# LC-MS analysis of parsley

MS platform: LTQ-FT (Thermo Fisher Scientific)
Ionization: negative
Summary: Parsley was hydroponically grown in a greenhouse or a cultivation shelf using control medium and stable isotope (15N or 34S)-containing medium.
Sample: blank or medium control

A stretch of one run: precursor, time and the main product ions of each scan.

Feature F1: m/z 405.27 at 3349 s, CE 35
337.20; 8%,
341.33; 35%,
359.29; 100%,
360.23; 5%,
370.09; 12%,
385.28; 7%,
387.41; 9%

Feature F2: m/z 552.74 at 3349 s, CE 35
168.59; 41%,
220.47; 20%,
221.89; 100%,
273.87; 22%,
408.12; 15%,
451.75; 31%,
456.03; 64%,
467.83; 15%,
484.97; 35%,
489.03; 9%,
497.23; 22%,
506.21; 11%,
508.10; 35%,
509.41; 17%,
510.89; 67%,
514.32; 11%,
515.33; 9%,
516.29; 44%,
517.03; 34%,
517.80; 35%,
520.84; 12%,
535.32; 91%

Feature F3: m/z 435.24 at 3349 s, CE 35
235.14; 22%,
249.30; 14%,
266.26; 6%,
277.21; 24%,
285.18; 16%,
305.00; 9%,
311.31; 8%,
321.29; 10%,
353.16; 24%,
363.47; 9%,
371.27; 34%,
383.91; 14%,
389.10; 100%,
389.90; 17%,
391.12; 27%,
392.05; 9%,
393.99; 8%,
400.10; 40%,
416.87; 39%,
417.48; 26%,
419.40; 23%,
424.97; 7%

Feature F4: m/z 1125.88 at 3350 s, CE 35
1107.65; 100%

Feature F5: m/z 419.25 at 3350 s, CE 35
313.40; 6%,
333.29; 6%,
337.58; 6%,
355.35; 26%,
356.07; 24%,
356.83; 9%,
373.12; 100%,
373.74; 5%,
376.02; 9%,
380.81; 10%,
384.06; 17%,
392.41; 4%,
396.45; 6%,
399.27; 7%,
401.16; 39%,
402.29; 5%,
410.55; 14%

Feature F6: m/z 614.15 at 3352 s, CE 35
460.49; 18%,
490.03; 18%,
500.27; 20%,
503.25; 27%,
512.87; 20%,
518.48; 15%,
525.84; 27%,
546.05; 31%,
550.20; 78%,
560.11; 14%,
567.96; 100%,
570.74; 31%,
592.41; 24%,
593.21; 29%,
595.23; 36%,
596.06; 64%,
596.95; 54%,
598.65; 14%,
604.74; 49%

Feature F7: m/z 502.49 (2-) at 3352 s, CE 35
214.85; 8%,
247.95; 9%,
311.98; 9%,
327.23; 22%,
403.55; 20%,
405.07; 16%,
407.29; 24%,
413.07; 21%,
416.88; 26%,
418.07; 13%,
427.87; 10%,
437.22; 12%,
439.31; 16%,
440.84; 10%,
455.52; 50%,
456.44; 77%,
457.45; 21%,
466.17; 100%,
474.77; 17%,
479.88; 57%,
483.17; 27%,
484.46; 55%

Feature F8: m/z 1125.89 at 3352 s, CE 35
1037.64; 66%,
1041.17; 82%,
1107.78; 100%

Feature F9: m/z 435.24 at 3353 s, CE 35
167.04; 5%,
198.97; 6%,
246.98; 5%,
267.21; 9%,
285.28; 6%,
321.42; 8%,
335.00; 8%,
339.21; 14%,
351.11; 12%,
353.63; 25%,
365.07; 4%,
371.24; 32%,
389.15; 100%,
391.23; 5%,
392.12; 46%,
398.06; 19%,
399.20; 8%,
400.37; 23%,
417.20; 25%,
418.03; 8%,
420.50; 7%,
434.91; 10%

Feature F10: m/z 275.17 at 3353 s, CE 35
257.14; 100%

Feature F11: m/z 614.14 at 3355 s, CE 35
217.22; 16%,
289.38; 10%,
305.97; 18%,
413.18; 7%,
444.37; 23%,
472.08; 11%,
481.23; 25%,
517.39; 7%,
518.36; 7%,
534.11; 11%,
539.94; 10%,
545.73; 26%,
551.10; 20%,
568.13; 68%,
569.92; 4%,
572.41; 11%,
578.50; 22%,
595.80; 100%,
596.50; 9%,
597.37; 13%,
605.03; 8%,
606.38; 35%

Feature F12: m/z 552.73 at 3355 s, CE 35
203.47; 38%,
204.16; 36%,
220.01; 15%,
221.89; 100%,
222.95; 15%,
282.10; 16%,
369.40; 13%,
383.02; 16%,
440.43; 19%,
456.37; 56%,
463.05; 45%,
475.31; 15%,
506.20; 12%,
506.86; 8%,
508.16; 12%,
509.95; 30%,
514.31; 31%,
515.94; 58%,
517.25; 8%,
525.43; 21%,
534.89; 19%,
552.70; 16%

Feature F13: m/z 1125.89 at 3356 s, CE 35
483.22; 100%,
977.60; 83%,
1081.24; 43%

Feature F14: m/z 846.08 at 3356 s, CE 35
504.16; 8%,
581.96; 42%,
749.91; 27%,
753.82; 23%,
778.77; 20%,
799.69; 100%,
801.14; 64%,
810.99; 21%,
827.20; 33%,
830.15; 68%,
835.96; 8%,
836.67; 33%

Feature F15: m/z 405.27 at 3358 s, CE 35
338.04; 4%,
341.46; 38%,
343.43; 9%,
359.20; 100%,
369.49; 10%,
370.19; 8%,
387.22; 13%

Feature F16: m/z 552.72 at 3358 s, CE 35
221.87; 100%,
259.90; 18%,
290.11; 9%,
321.90; 9%,
368.06; 22%,
435.81; 14%,
456.22; 87%,
457.21; 24%,
473.70; 9%,
485.55; 10%,
497.05; 16%,
507.02; 24%,
509.41; 16%,
516.26; 10%,
524.27; 27%,
525.35; 46%,
527.11; 67%,
534.16; 18%,
535.09; 32%,
536.24; 15%,
543.65; 65%,
544.96; 44%

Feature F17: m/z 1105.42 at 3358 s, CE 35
875.88; 30%,
877.63; 13%,
1086.37; 100%,
1087.58; 57%,
1091.88; 49%,
1105.15; 57%

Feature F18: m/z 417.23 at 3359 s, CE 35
159.16; 6%,
191.39; 5%,
237.19; 13%,
274.87; 5%,
295.56; 6%,
311.10; 6%,
318.23; 15%,
327.03; 5%,
332.02; 11%,
337.31; 8%,
353.27; 100%,
371.13; 96%,
371.94; 5%,
372.96; 21%,
373.93; 12%,
380.81; 11%,
381.68; 11%,
388.90; 6%,
396.99; 9%,
398.50; 14%,
399.22; 41%,
402.48; 5%

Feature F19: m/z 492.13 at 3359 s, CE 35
407.04; 9%,
424.87; 4%,
445.40; 33%,
446.39; 13%,
454.34; 49%,
455.39; 35%,
456.30; 100%,
474.17; 6%,
474.80; 5%

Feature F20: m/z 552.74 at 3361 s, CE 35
202.12; 12%,
202.91; 25%,
221.86; 83%,
395.03; 37%,
404.86; 23%,
406.34; 35%,
452.05; 26%,
456.41; 90%,
465.24; 15%,
468.34; 18%,
484.11; 19%,
506.18; 62%,
506.92; 21%,
509.00; 10%,
515.26; 25%,
516.18; 64%,
523.64; 38%,
525.19; 18%,
530.37; 33%,
533.91; 99%,
534.99; 100%,
552.72; 21%

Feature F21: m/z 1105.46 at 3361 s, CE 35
1016.33; 53%,
1084.83; 94%,
1086.04; 100%

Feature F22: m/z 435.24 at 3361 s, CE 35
181.09; 7%,
212.97; 14%,
266.14; 12%,
279.42; 10%,
289.07; 17%,
309.61; 8%,
313.10; 7%,
319.06; 7%,
339.03; 13%,
341.33; 7%,
359.49; 9%,
371.20; 26%,
375.18; 18%,
377.55; 11%,
389.23; 100%,
391.67; 44%,
398.24; 11%,
398.90; 18%,
400.02; 33%,
407.24; 21%,
416.78; 32%,
417.68; 29%

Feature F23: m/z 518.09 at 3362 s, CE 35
270.91; 8%,
308.83; 17%,
398.37; 6%,
409.36; 6%,
422.60; 5%,
429.74; 5%,
432.75; 17%,
437.51; 26%,
446.31; 19%,
447.00; 10%,
449.07; 8%,
454.39; 6%,
455.39; 40%,
462.25; 6%,
471.29; 10%,
472.07; 43%,
473.01; 20%,
482.07; 100%,
489.96; 8%,
499.02; 9%,
499.88; 32%,
508.98; 22%

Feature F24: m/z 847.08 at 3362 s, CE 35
418.60; 29%,
473.04; 10%,
579.23; 36%,
746.13; 65%,
800.59; 64%,
803.45; 100%,
814.27; 49%,
818.36; 56%,
820.43; 65%,
828.71; 72%,
845.49; 49%

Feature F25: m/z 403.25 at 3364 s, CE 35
173.09; 6%,
185.27; 4%,
213.06; 7%,
266.98; 6%,
289.25; 4%,
305.19; 8%,
307.03; 29%,
334.94; 6%,
339.41; 28%,
357.20; 100%,
358.59; 14%,
359.40; 7%,
360.11; 13%,
367.23; 7%,
385.02; 38%,
385.73; 4%,
394.80; 10%

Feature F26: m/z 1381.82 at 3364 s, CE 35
1381.30; 100%

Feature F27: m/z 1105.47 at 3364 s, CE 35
1040.38; 7%,
1086.18; 100%,
1086.89; 16%,
1087.53; 20%,
1097.05; 55%

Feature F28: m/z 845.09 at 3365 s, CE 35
760.28; 24%,
761.12; 26%,
768.56; 30%,
799.62; 100%,
801.97; 72%,
815.94; 13%,
826.78; 62%,
845.31; 42%

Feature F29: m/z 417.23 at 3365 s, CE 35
181.01; 8%,
253.06; 4%,
271.22; 7%,
275.33; 5%,
289.20; 12%,
335.08; 6%,
337.40; 8%,
349.11; 9%,
353.25; 56%,
355.08; 11%,
360.97; 4%,
371.09; 100%,
373.23; 31%,
374.09; 18%,
389.33; 12%,
399.12; 47%,
399.94; 5%,
408.31; 18%

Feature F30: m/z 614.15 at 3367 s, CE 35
504.49; 43%,
510.82; 82%,
521.16; 88%,
523.09; 16%,
529.16; 19%,
540.70; 26%,
545.92; 36%,
549.49; 68%,
551.26; 15%,
554.05; 14%,
566.15; 41%,
568.15; 56%,
570.68; 9%,
572.08; 39%,
577.25; 100%,
578.01; 18%,
606.23; 48%

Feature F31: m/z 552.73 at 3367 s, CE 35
201.85; 11%,
203.86; 46%,
204.62; 15%,
221.90; 84%,
354.02; 34%,
414.83; 25%,
421.87; 15%,
450.45; 22%,
452.07; 62%,
456.31; 100%,
477.58; 31%,
481.08; 30%,
491.10; 14%,
505.95; 15%,
506.84; 43%,
507.58; 50%,
509.08; 27%,
516.16; 48%,
528.76; 22%,
531.54; 39%,
535.11; 93%,
536.09; 16%

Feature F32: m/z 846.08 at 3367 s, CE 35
646.02; 30%,
736.19; 39%,
771.42; 8%,
777.51; 33%,
800.00; 15%,
802.50; 25%,
828.29; 26%,
837.15; 100%,
837.98; 48%,
846.48; 26%

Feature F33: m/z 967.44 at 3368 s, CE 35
806.06; 52%,
807.09; 18%,
832.50; 16%,
878.93; 56%,
880.95; 39%,
920.28; 5%,
929.57; 12%,
949.35; 10%,
960.08; 100%

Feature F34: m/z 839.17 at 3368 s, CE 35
370.21; 66%,
455.81; 16%,
568.02; 30%,
735.19; 34%,
750.48; 18%,
754.00; 38%,
794.68; 66%,
819.55; 16%,
820.67; 100%

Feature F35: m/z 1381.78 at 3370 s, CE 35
1314.96; 44%,
1340.72; 100%

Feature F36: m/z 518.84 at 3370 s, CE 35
242.21; 5%,
427.52; 11%,
428.26; 13%,
445.18; 26%,
451.18; 60%,
454.62; 21%,
455.34; 32%,
472.27; 22%,
473.31; 100%,
475.15; 24%,
480.19; 13%,
481.77; 46%,
482.40; 65%,
483.40; 36%,
491.01; 4%,
498.62; 8%,
500.49; 55%,
501.21; 25%,
509.21; 6%

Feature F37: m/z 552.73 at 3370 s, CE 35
180.95; 34%,
221.84; 34%,
294.14; 8%,
406.67; 11%,
456.38; 92%,
457.51; 10%,
462.06; 17%,
468.14; 14%,
471.11; 19%,
494.85; 13%,
498.95; 24%,
506.44; 100%,
507.22; 20%,
515.17; 18%,
516.17; 48%,
517.16; 26%,
522.93; 13%,
529.43; 65%,
532.88; 17%,
533.98; 85%,
535.10; 64%,
543.40; 49%

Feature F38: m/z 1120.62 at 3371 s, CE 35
1075.83; 81%,
1102.80; 100%

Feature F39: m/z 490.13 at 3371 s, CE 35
443.64; 7%,
444.46; 15%,
445.52; 14%,
452.37; 8%,
454.23; 100%

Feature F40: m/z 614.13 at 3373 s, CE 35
256.87; 16%,
429.33; 25%,
459.95; 10%,
469.03; 23%,
472.00; 5%,
489.35; 22%,
500.10; 32%,
517.80; 28%,
523.96; 90%,
549.93; 8%,
551.14; 57%,
558.04; 24%,
560.68; 45%,
567.94; 100%,
570.12; 42%,
570.88; 37%,
578.31; 8%,
586.72; 36%,
591.52; 35%,
595.81; 59%,
596.95; 39%,
599.81; 10%

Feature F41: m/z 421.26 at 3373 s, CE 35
177.53; 7%,
218.95; 4%,
247.35; 5%,
251.03; 7%,
255.29; 8%,
322.21; 7%,
325.35; 12%,
329.05; 8%,
339.53; 16%,
343.43; 10%,
347.16; 5%,
357.30; 54%,
359.71; 9%,
363.01; 9%,
375.08; 100%,
385.21; 47%,
386.13; 34%,
389.35; 6%,
402.80; 11%,
403.69; 5%,
420.88; 10%

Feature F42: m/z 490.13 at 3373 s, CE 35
421.94; 6%,
443.67; 6%,
446.16; 6%,
453.13; 6%,
454.35; 100%,
471.33; 8%

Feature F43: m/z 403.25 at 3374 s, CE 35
219.15; 9%,
227.28; 6%,
259.24; 7%,
271.47; 5%,
289.04; 8%,
311.84; 6%,
314.82; 5%,
317.03; 6%,
339.27; 52%,
345.28; 13%,
357.15; 100%,
359.73; 15%,
367.30; 8%,
385.24; 52%

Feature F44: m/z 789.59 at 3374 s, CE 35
393.02; 20%,
397.40; 52%,
537.07; 42%,
679.51; 100%,
742.69; 61%,
743.64; 14%,
745.42; 27%,
771.13; 35%,
771.95; 30%,
773.93; 22%,
786.52; 7%,
789.20; 37%

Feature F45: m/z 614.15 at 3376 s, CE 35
208.74; 10%,
425.36; 5%,
493.90; 4%,
496.36; 19%,
500.18; 10%,
506.40; 16%,
524.00; 11%,
552.41; 26%,
568.26; 19%,
570.58; 5%,
578.41; 30%,
579.44; 20%,
583.76; 32%,
596.03; 100%

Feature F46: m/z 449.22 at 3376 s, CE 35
261.31; 7%,
302.90; 17%,
309.39; 21%,
312.82; 36%,
332.96; 14%,
361.19; 10%,
364.40; 10%,
365.27; 27%,
369.31; 11%,
378.22; 22%,
380.89; 18%,
403.05; 59%,
404.09; 52%,
405.23; 17%,
406.21; 14%,
412.03; 27%,
412.87; 14%,
413.69; 33%,
426.11; 11%,
430.59; 83%,
431.29; 100%,
441.26; 39%

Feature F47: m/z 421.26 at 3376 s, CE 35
185.51; 10%,
295.26; 5%,
323.31; 5%,
325.55; 10%,
329.39; 5%,
337.14; 8%,
339.45; 18%,
341.53; 16%,
357.28; 100%,
358.07; 18%,
360.46; 8%,
375.13; 91%,
376.98; 20%,
383.88; 8%,
384.93; 10%,
386.05; 12%,
402.08; 6%,
403.21; 35%,
404.00; 10%

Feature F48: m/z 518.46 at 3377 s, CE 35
237.00; 14%,
341.00; 26%,
370.23; 22%,
417.29; 4%,
422.24; 27%,
443.87; 17%,
446.45; 8%,
447.22; 26%,
455.20; 5%,
472.08; 61%,
475.52; 35%,
480.21; 21%,
481.11; 13%,
482.24; 100%,
482.99; 48%,
497.06; 22%,
498.11; 5%,
499.87; 19%,
500.75; 10%,
501.54; 9%,
509.44; 33%

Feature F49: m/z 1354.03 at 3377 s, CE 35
1354.26; 100%

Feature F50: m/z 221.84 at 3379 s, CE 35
135.78; 4%,
203.80; 100%,
205.02; 7%,
206.15; 4%,
221.91; 7%

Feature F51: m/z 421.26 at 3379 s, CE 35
169.08; 11%,
200.96; 6%,
245.24; 5%,
260.89; 5%,
265.37; 4%,
281.04; 5%,
293.01; 8%,
304.95; 10%,
321.14; 8%,
339.38; 13%,
346.79; 5%,
357.27; 21%,
357.98; 29%,
359.14; 20%,
373.80; 12%,
375.26; 100%,
378.32; 8%,
385.03; 5%,
386.31; 11%,
402.93; 24%,
404.20; 6%,
420.96; 9%

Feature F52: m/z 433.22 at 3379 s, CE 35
273.28; 9%,
303.12; 6%,
318.28; 6%,
319.07; 10%,
337.27; 23%,
351.33; 6%,
356.74; 14%,
365.10; 23%,
369.29; 56%,
371.29; 6%,
385.98; 7%,
387.18; 100%,
387.98; 10%,
388.88; 11%,
389.99; 12%,
391.21; 13%,
398.18; 27%,
405.18; 6%,
407.15; 7%,
413.36; 11%,
415.41; 37%,
416.10; 6%

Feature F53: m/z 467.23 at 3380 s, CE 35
219.95; 14%,
241.51; 10%,
293.28; 11%,
320.86; 11%,
366.95; 17%,
369.33; 15%,
393.00; 20%,
396.33; 13%,
403.64; 19%,
408.43; 11%,
413.72; 21%,
415.39; 26%,
420.64; 69%,
421.37; 96%,
422.96; 86%,
430.10; 8%,
430.98; 23%,
437.32; 8%,
449.14; 100%,
449.94; 88%,
451.01; 16%,
458.49; 12%

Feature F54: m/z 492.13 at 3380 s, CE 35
407.13; 5%,
445.33; 23%,
446.20; 14%,
454.34; 67%,
456.06; 100%,
456.77; 14%,
473.78; 8%,
474.54; 9%

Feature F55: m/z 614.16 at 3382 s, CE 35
190.86; 8%,
363.88; 13%,
391.58; 10%,
429.44; 15%,
453.35; 8%,
482.12; 7%,
512.97; 7%,
526.09; 4%,
529.93; 7%,
541.03; 31%,
546.32; 11%,
551.80; 9%,
567.73; 34%,
568.38; 42%,
569.30; 14%,
576.86; 31%,
578.10; 23%,
591.48; 23%,
596.10; 100%,
597.07; 60%,
614.49; 77%

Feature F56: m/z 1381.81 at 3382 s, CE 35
1362.87; 100%

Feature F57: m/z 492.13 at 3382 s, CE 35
396.19; 4%,
406.98; 7%,
445.60; 28%,
446.65; 13%,
454.28; 37%,
455.29; 28%,
456.34; 100%,
473.86; 17%,
482.97; 5%

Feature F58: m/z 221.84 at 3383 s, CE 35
123.26; 4%,
174.83; 4%,
177.06; 5%,
179.99; 4%,
203.81; 100%,
205.32; 12%,
221.77; 10%

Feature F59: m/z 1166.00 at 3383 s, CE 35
906.28; 8%,
1006.23; 100%,
1027.48; 9%,
1110.21; 12%,
1134.12; 13%

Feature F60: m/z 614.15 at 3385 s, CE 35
205.09; 5%,
395.31; 8%,
438.51; 7%,
439.31; 26%,
518.48; 16%,
539.97; 10%,
551.45; 7%,
552.44; 5%,
567.78; 5%,
569.59; 9%,
570.24; 8%,
570.96; 23%,
575.93; 20%,
578.09; 82%,
586.46; 15%,
590.72; 5%,
595.87; 100%,
596.90; 17%,
597.98; 10%,
605.76; 7%
